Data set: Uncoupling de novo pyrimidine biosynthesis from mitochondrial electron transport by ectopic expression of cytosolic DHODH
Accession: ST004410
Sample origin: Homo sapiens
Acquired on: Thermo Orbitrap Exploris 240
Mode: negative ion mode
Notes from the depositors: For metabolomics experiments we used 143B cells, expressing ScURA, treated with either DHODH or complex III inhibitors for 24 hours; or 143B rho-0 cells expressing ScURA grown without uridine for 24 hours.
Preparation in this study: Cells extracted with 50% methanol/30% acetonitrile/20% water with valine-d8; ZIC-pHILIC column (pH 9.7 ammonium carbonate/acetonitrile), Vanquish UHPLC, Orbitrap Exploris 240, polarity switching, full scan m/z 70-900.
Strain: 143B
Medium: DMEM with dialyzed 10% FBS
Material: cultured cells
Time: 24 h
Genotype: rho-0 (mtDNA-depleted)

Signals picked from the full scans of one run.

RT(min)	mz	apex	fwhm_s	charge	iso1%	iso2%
0.38	60.993	4.1e8	5	-	-	-
0.42	60.993	4.3e8	4	-	-	-
0.45	60.993	4.4e8	4	1	2	1
0.50	60.993	4.3e8	4	1	2	-
0.53	60.993	4.2e8	4	-	-	-
0.53	61.988	1.3e7	4	-	-	-
0.53	116.929	5.2e6	7	-	-	-
0.56	60.993	4.2e8	5	1	2	1
0.59	60.993	4.4e8	7	1	2	1
0.67	60.993	4.3e8	3	-	-	-
0.69	101.061	1.6e6	92	-	-	-
0.70	60.993	4.3e8	4	-	-	-
0.77	60.993	4.5e8	7	1	0	-
0.85	60.993	4.3e8	9	-	-	-
0.93	60.993	4.2e8	4	-	-	-
0.99	60.993	4.2e8	8	-	-	-
1.02	60.993	4.2e8	4	-	-	-
1.05	60.993	4.1e8	4	-	-	-
1.07	60.993	4.0e8	3	-	-	-
1.07	885.550	2.9e6	7	1	49	14
1.07	883.534	2.9e6	6	1	47	-
1.07	747.518	2.3e6	6	1	48	20
1.07	834.529	1.6e6	6	1	55	-
1.07	764.525	1.6e6	13	1	40	-
1.08	473.282	8.4e6	6	1	31	6
1.10	60.993	4.0e8	4	-	-	-
1.10	655.422	1.9e6	7	1	40	12
1.11	820.571	6.5e6	20	1	52	16
1.11	792.539	4.4e6	17	1	53	17
1.11	846.587	2.9e6	20	1	62	-
1.11	722.513	1.6e6	20	1	47	-
1.13	60.993	4.1e8	4	-	-	-
1.13	62.997	5.6e6	10	-	-	-
1.13	818.555	2.6e6	18	1	53	-
1.18	277.184	2.1e6	12	-	-	-
1.18	766.521	1.4e6	16	1	62	-
1.19	284.268	7.4e6	19	-	-	-
1.19	325.184	5.6e6	20	-	-	-
1.21	60.993	4.2e8	10	-	-	-
1.22	339.199	3.4e6	20	-	-	-
1.24	283.264	3.3e7	21	-	-	-
1.24	281.249	4.8e6	18	1	19	-
1.25	255.233	7.2e7	19	1	17	-
1.25	311.169	6.2e6	17	1	20	7
1.25	265.148	3.5e6	13	1	13	8
1.25	297.153	2.7e6	13	-	-	-
1.25	291.200	1.9e6	17	1	19	-
1.27	293.176	7.1e6	11	-	-	-
1.28	227.202	3.6e6	13	1	17	-
1.30	277.181	6.5e6	11	1	22	-
1.30	309.170	1.6e6	11	1	22	-
1.32	294.179	1.4e6	11	-	-	-
1.33	145.051	1.3e6	17	-	-	-
1.35	60.993	4.2e8	6	-	-	-
1.35	157.123	3.0e6	5	1	14	-
1.36	192.049	4.0e6	9	-	-	-
1.36	385.165	3.8e6	17	1	27	6
1.38	60.993	4.1e8	7	-	-	-
1.38	265.108	6.9e6	17	-	-	-
1.41	333.091	5.9e6	7	1	22	6
1.41	282.098	3.3e6	8	1	15	-
1.41	395.243	1.6e6	21	-	-	-
1.44	60.993	4.2e8	8	1	0	1
1.44	242.176	4.9e6	7	1	17	-
1.44	165.041	1.5e6	8	-	-	-
1.45	339.181	1.9e6	9	1	28	-
1.45	556.325	1.4e6	15	1	26	-
1.49	60.993	4.0e8	4	1	0	1
1.50	228.160	1.5e6	6	1	14	-
1.50	360.238	1.4e6	6	1	18	-
1.53	60.993	4.0e8	5	-	-	-
1.53	129.056	9.1e6	4	-	-	-
1.53	171.103	2.4e6	8	1	10	-
1.53	237.124	2.1e6	17	1	17	-
1.55	202.108	4.2e6	3	-	-	-
1.55	236.093	2.4e6	3	-	-	-
1.56	283.119	3.8e6	7	1	18	-
1.59	62.997	5.4e6	15	-	-	-
1.64	60.993	4.2e8	6	1	2	-
1.64	218.103	7.9e6	5	1	9	-
1.66	60.993	4.1e8	6	1	2	-
1.70	60.993	4.2e8	5	-	-	-
1.72	60.993	4.1e8	3	-	-	-
1.75	60.993	4.2e8	8	1	2	1
1.83	166.054	2.2e6	48	1	8	-
1.84	75.009	1.3e7	3	-	-	-
1.92	60.993	3.4e8	6	-	-	-
1.94	75.009	9.5e7	4	1	2	-
1.97	75.009	8.9e7	3	-	-	-
1.98	60.993	3.2e8	4	-	-	-
2.00	62.997	3.9e6	8	-	-	-
2.00	218.103	1.3e6	6	-	-	-
2.01	60.993	3.4e8	4	-	-	-
2.01	75.009	9.6e7	3	1	2	-
2.05	75.009	1.1e8	5	1	2	-
2.06	60.993	3.2e8	12	-	-	-
2.09	75.009	1.1e8	5	1	2	1
2.12	75.009	1.1e8	7	1	3	1
2.23	60.993	3.2e8	4	-	-	-
2.25	60.993	3.3e8	3	-	-	-
2.25	75.009	9.9e7	11	-	-	-
2.28	60.993	3.3e8	4	-	-	-
2.31	101.061	1.6e6	11	-	-	-
2.34	60.993	3.5e8	7	1	2	-
2.36	60.993	3.5e8	7	1	2	-
2.42	62.997	4.7e6	23	-	-	-
2.45	60.993	3.7e8	5	-	-	-
2.51	283.119	6.4e6	4	1	13	-
2.53	353.048	1.0e7	4	-	-	-
2.53	237.124	5.8e6	8	1	10	-
2.53	101.061	2.9e6	22	-	-	-
2.55	61.997	6.1e6	4	-	-	-
2.55	188.093	1.6e6	3	-	-	-
2.55	137.036	1.5e6	4	-	-	-
2.59	60.992	3.2e6	8	-	-	-
2.61	218.103	4.1e6	5	-	-	-
2.62	60.993	4.2e8	7	-	-	-
2.72	60.993	4.2e8	13	1	0	-
2.75	87.009	1.4e6	11	-	-	-
2.78	62.997	5.2e6	28	-	-	-
2.83	218.103	2.5e7	13	1	10	1
2.83	437.214	5.2e6	10	-	-	-
2.83	89.024	3.0e6	5	-	-	-
2.86	60.993	4.1e8	4	-	-	-
2.90	60.993	4.1e8	6	-	-	-
2.93	62.997	5.1e6	4	-	-	-
2.95	60.993	4.0e8	6	-	-	-
2.96	89.024	1.1e7	7	-	-	-
2.98	60.993	4.2e8	5	-	-	-
3.11	60.993	4.2e8	6	-	-	-
3.11	89.024	2.4e7	8	-	-	-
3.12	62.997	5.3e6	15	-	-	-
3.15	60.993	4.2e8	4	-	-	-
3.18	89.024	4.6e7	7	-	-	-
3.23	60.993	4.0e8	4	1	2	1
3.23	89.024	5.9e7	5	1	5	-
3.23	181.051	1.3e6	10	1	14	-
3.26	60.993	4.2e8	7	1	1	1
3.32	89.024	1.2e8	7	1	4	1
3.34	101.061	1.8e6	184	-	-	-
3.36	221.012	1.3e6	7	-	-	-
3.37	60.993	4.1e8	4	-	-	-
3.37	89.024	1.2e8	7	-	-	-
3.37	166.054	2.2e6	30	1	7	-
3.39	128.035	2.1e6	10	-	-	-
3.39	164.072	1.4e6	7	-	-	-
3.43	60.993	4.2e8	11	1	0	-
3.45	89.024	7.9e7	3	-	-	-
3.48	60.993	4.3e8	6	-	-	-
3.50	89.024	5.8e7	6	-	-	-
3.53	60.993	4.1e8	4	1	2	-
3.54	60.993	4.2e8	3	1	2	-
3.54	61.988	4.6e6	7	-	-	-
3.56	164.072	9.0e6	11	1	13	-
3.56	128.035	5.6e6	4	-	-	-
3.57	60.993	4.2e8	8	1	2	-
3.59	60.993	4.2e8	3	1	2	-
3.65	146.966	1.6e6	12	-	-	-
3.67	61.988	1.8e7	11	-	-	-
3.68	60.993	4.1e8	4	-	-	-
3.68	164.072	4.8e6	7	-	-	-
3.74	91.040	1.3e6	11	-	-	-
3.78	60.993	4.4e8	10	-	-	-
3.78	62.997	5.5e6	29	-	-	-
3.84	61.988	5.4e6	8	-	-	-
3.87	217.083	3.0e6	18	-	-	-
3.90	60.993	4.2e8	5	1	2	-
3.92	60.993	4.4e8	11	1	1	-
4.03	130.087	2.8e6	6	-	-	-
4.03	60.991	1.3e6	4	-	-	-
4.04	128.035	4.2e7	20	1	5	1
4.04	217.083	6.5e6	10	-	-	-
4.06	60.993	4.0e8	4	1	2	-
4.07	279.060	3.1e6	21	-	-	-
4.09	60.993	4.3e8	7	1	2	1
4.12	60.993	4.2e8	4	-	-	-
4.13	217.083	4.9e6	7	-	-	-
4.17	130.087	5.6e6	19	-	-	-
4.20	60.993	4.2e8	5	-	-	-
4.24	60.993	3.5e6	12	-	-	-
4.27	60.993	4.3e8	8	-	-	-
4.31	60.993	4.1e8	4	-	-	-
4.34	60.993	4.3e8	4	-	-	-
4.35	60.993	4.1e8	5	-	-	-
4.40	60.993	4.2e8	4	1	2	-
4.42	60.993	4.1e8	6	1	2	-
4.45	60.993	4.2e8	5	-	-	-
4.46	146.046	1.4e6	18	-	-	-
4.48	60.993	4.1e8	4	-	-	-
4.51	60.992	3.5e6	9	-	-	-
4.55	130.087	5.7e6	14	-	-	-
4.66	60.993	4.2e8	5	-	-	-
4.68	60.993	4.1e8	6	-	-	-
4.71	60.993	4.3e8	4	-	-	-
4.71	157.025	2.9e6	5	-	-	-
4.74	60.993	4.1e8	4	-	-	-
4.76	148.044	1.8e6	13	-	-	-
4.77	60.993	4.3e8	10	-	-	-
4.80	113.036	1.8e6	5	-	-	-
4.91	60.993	4.1e8	4	-	-	-
4.93	113.036	4.3e6	9	-	-	-
4.94	60.993	4.2e8	5	-	-	-
4.94	256.951	1.5e6	4	-	-	-
4.99	60.993	4.2e8	4	1	0	-
5.02	60.993	4.3e8	9	1	0	-
5.02	113.036	5.0e6	4	-	-	-
5.04	157.025	2.3e7	22	1	6	-
5.04	315.058	6.4e6	16	1	11	-
5.04	337.040	3.0e6	19	1	14	-
5.07	60.993	4.2e8	6	-	-	-
5.13	203.083	3.1e6	17	-	-	-
5.16	60.993	4.4e8	4	1	1	1
5.22	60.993	4.2e8	6	1	1	-
5.27	60.993	4.2e8	3	1	1	-
5.29	60.993	4.2e8	4	1	1	-
5.32	60.993	4.3e8	8	-	-	-
5.37	60.995	1.4e6	4	-	-	-
5.38	61.996	7.2e6	21	-	-	-
5.44	60.993	4.3e8	9	-	-	-
5.44	116.072	1.3e6	5	-	-	-
5.51	60.993	4.2e8	4	-	-	-
5.51	62.997	5.2e6	8	-	-	-
5.55	60.993	4.1e8	4	-	-	-
5.57	60.993	4.2e8	3	-	-	-
5.60	60.993	4.2e8	4	1	2	-
5.60	116.072	3.3e6	14	1	5	-
5.65	124.122	2.6e6	11	-	-	-
5.66	157.025	1.3e6	7	-	-	-
5.68	166.054	2.4e6	34	-	-	-
5.69	94.981	1.4e6	80	-	-	-
5.72	60.993	4.3e8	9	1	0	-
5.80	60.993	4.4e8	4	-	-	-
5.85	60.993	4.3e8	6	-	-	-
5.89	60.993	4.2e8	4	-	-	-
5.91	60.993	3.9e8	4	-	-	-
5.94	60.993	4.1e8	9	-	-	-
5.94	62.997	5.2e6	7	-	-	-
5.94	96.970	3.4e6	5	-	-	-
5.97	114.056	2.8e6	14	1	7	-
6.05	135.030	1.5e6	34	-	-	-
6.06	60.993	3.5e8	3	-	-	-
6.08	98.967	2.8e6	9	-	-	-
6.10	60.993	3.4e8	4	-	-	-
6.10	92.928	1.4e6	6	-	-	-
6.11	60.993	3.4e8	6	1	1	1
6.11	237.124	1.5e6	25	1	19	-
6.14	60.993	3.3e8	3	1	1	-
6.16	60.993	3.2e8	4	1	2	-
6.16	180.067	3.7e6	6	-	-	-
6.17	94.925	1.8e6	12	-	-	-
6.19	215.033	2.3e6	4	-	-	-
6.20	246.057	3.1e6	25	1	8	34
6.22	60.993	3.0e8	4	-	-	-
6.25	60.993	2.9e8	7	-	-	-
6.25	215.033	6.8e6	4	-	-	-
6.27	180.067	7.6e6	12	-	-	-
6.27	92.928	2.0e6	19	-	-	-
6.28	62.997	3.4e6	14	-	-	-
6.30	217.030	2.9e6	7	-	-	-
6.31	89.024	1.8e6	20	1	6	-
6.34	96.970	1.5e7	11	-	-	-
6.34	215.033	9.2e6	7	1	7	35
6.34	197.808	6.2e6	6	1	4	-
6.34	134.895	3.4e6	4	-	-	-
6.34	162.842	1.4e6	18	-	-	-
6.37	89.024	1.9e6	4	1	5	-
6.39	180.067	4.6e6	7	-	-	-
6.41	112.986	2.3e6	11	-	-	-
6.42	60.993	2.4e8	7	1	2	1
6.48	60.993	2.2e8	6	-	-	-
6.48	89.024	2.4e6	7	-	-	-
6.50	112.986	3.1e6	8	1	3	-
6.55	60.993	2.0e8	4	-	-	-
6.55	96.970	1.8e7	11	1	2	38
6.55	112.986	3.0e6	7	-	-	-
6.58	96.970	1.8e7	5	1	2	38
6.59	60.993	2.5e8	4	-	-	-
6.61	245.043	8.3e6	7	1	5	-
6.61	89.024	2.6e6	19	-	-	-
6.64	217.048	1.2e7	12	1	7	34
6.64	61.997	5.9e6	4	-	-	-
6.64	181.072	2.1e6	5	-	-	-
6.65	60.992	2.8e6	8	-	-	-
6.67	62.997	4.7e6	10	-	-	-
6.70	96.970	4.6e6	11	-	-	-
6.70	181.072	2.9e6	7	1	10	-
6.73	60.993	4.1e8	4	-	-	-
6.76	60.993	4.2e8	12	-	-	-
6.78	181.072	2.7e6	7	-	-	-
6.78	61.988	1.8e6	22	-	-	-
6.80	60.993	4.3e8	4	-	-	-
6.83	195.051	4.4e6	5	1	8	-
6.83	166.054	1.3e6	41	-	-	-
6.87	60.993	4.3e8	7	-	-	-
6.89	195.051	3.5e6	8	1	9	-
6.89	617.205	1.4e6	8	1	33	-
6.92	308.099	1.7e7	11	1	13	2
6.95	60.993	4.2e8	4	-	-	-
6.95	62.997	5.5e6	19	-	-	-
6.97	61.988	1.9e6	4	-	-	-
7.00	60.993	4.4e8	7	-	-	-
7.01	118.051	1.5e7	5	-	-	-
7.03	215.033	4.5e6	9	1	10	36
7.04	259.091	1.9e6	7	1	11	-
7.06	118.051	1.6e7	4	1	4	-
7.07	298.114	1.1e7	15	1	11	-
7.07	171.006	2.1e6	7	-	-	-
7.09	60.993	4.2e8	5	-	-	-
7.11	60.993	4.0e8	4	-	-	-
7.11	62.997	5.3e6	13	-	-	-
7.15	60.993	4.3e8	8	1	0	-
7.21	428.109	1.3e6	11	1	17	-
7.25	318.096	1.4e7	11	1	10	2
7.25	171.006	1.1e7	12	1	3	2
7.26	60.993	4.3e8	6	-	-	-
7.26	195.051	3.9e6	6	-	-	-
7.26	256.096	2.6e6	12	1	11	-
7.26	197.022	2.0e6	8	-	-	-
7.31	88.040	2.3e6	5	-	-	-
7.32	195.051	4.4e6	6	1	9	-
7.32	94.981	1.5e6	45	-	-	-
7.34	60.993	4.2e8	4	-	-	-
7.35	61.988	2.7e6	10	-	-	-
7.35	89.024	2.1e6	13	-	-	-
7.37	88.040	3.0e6	5	-	-	-
7.37	94.981	1.8e6	14	-	-	-
7.38	60.993	4.2e8	6	-	-	-
7.38	215.033	1.6e6	11	-	-	-
7.40	145.062	2.9e6	4	-	-	-
7.43	60.993	4.1e8	4	1	2	1
7.45	188.056	1.3e6	4	-	-	-
7.46	60.993	4.1e8	4	1	2	-
7.46	325.125	5.1e6	8	1	14	-
7.46	664.118	1.3e6	11	1	31	-
7.48	146.065	1.7e6	4	-	-	-
7.52	313.113	4.6e6	9	1	11	-
7.54	60.993	4.3e8	6	-	-	-
7.54	188.056	3.8e6	10	-	-	-
7.55	62.997	5.0e6	7	-	-	-
7.55	127.051	1.7e6	10	-	-	-
7.57	60.993	4.1e8	4	-	-	-
7.57	145.062	6.1e7	10	1	6	-
7.57	346.055	4.5e6	9	1	14	-
7.59	291.131	2.1e6	8	1	14	-
7.59	101.061	1.5e6	274	-	-	-
7.60	60.993	4.3e8	4	-	-	-
7.60	808.171	2.3e6	7	1	32	-
7.62	662.102	7.8e6	10	1	27	6
7.62	62.997	5.5e6	6	-	-	-
7.62	540.053	1.9e6	11	1	28	-
7.63	146.065	2.5e6	5	1	18	-
7.63	328.058	1.6e6	27	1	13	-
7.65	60.993	4.3e8	4	-	-	-
7.65	94.981	2.7e6	6	-	-	-
7.65	146.046	1.5e6	7	-	-	-
7.66	218.067	2.5e6	9	1	13	-
7.68	152.535	1.4e6	6	-	-	-
7.69	94.981	2.8e6	6	-	-	-
7.69	305.045	1.9e6	13	1	17	-
7.72	306.076	1.3e8	15	1	12	5
7.72	613.160	9.2e6	10	1	23	10
7.72	304.061	1.8e6	13	1	18	-
7.72	307.074	1.5e6	15	-	-	-
7.76	62.997	5.4e6	12	-	-	-
7.79	94.981	2.0e6	14	-	-	-
7.79	635.142	1.6e6	13	1	26	-
7.80	60.993	4.6e8	11	1	0	-
7.82	188.056	2.5e7	10	1	8	1
7.82	231.062	1.5e6	9	1	10	-
7.83	60.993	4.3e8	4	1	0	-
7.83	521.132	1.5e6	7	1	18	-
7.85	214.049	4.8e6	4	-	-	-
7.86	261.073	1.4e6	8	-	-	-
7.90	315.081	1.5e6	8	-	-	-
7.91	146.046	6.5e7	11	1	6	1
7.91	214.049	8.0e6	6	1	5	-
7.93	128.035	2.3e6	13	-	-	-
7.94	182.059	5.0e6	5	-	-	-
7.94	174.041	2.7e6	4	-	-	-
7.94	329.112	2.2e6	7	1	14	-
7.94	659.231	1.3e6	7	1	19	-
7.96	62.997	5.4e6	6	-	-	-
7.97	60.993	4.4e8	10	-	-	-
7.99	96.970	8.4e6	7	-	-	-
7.99	74.025	2.2e6	6	-	-	-
8.00	60.993	4.2e8	4	-	-	-
8.02	96.970	9.6e6	10	-	-	-
8.02	244.059	8.0e6	11	1	8	2
8.02	182.059	7.1e6	7	1	7	-
8.02	104.035	3.7e6	7	-	-	-
8.02	78.959	2.0e6	7	-	-	-
8.03	60.993	4.3e8	4	1	0	-
8.03	280.036	1.4e6	8	-	-	-
8.05	60.993	4.2e8	6	1	0	-
8.08	78.959	1.5e6	5	-	-	-
8.10	174.041	2.8e7	10	1	7	1
8.13	60.993	4.2e8	8	-	-	-
8.17	146.046	4.7e6	5	-	-	-
8.17	60.992	3.5e6	4	-	-	-
8.19	61.997	6.8e6	6	-	-	-
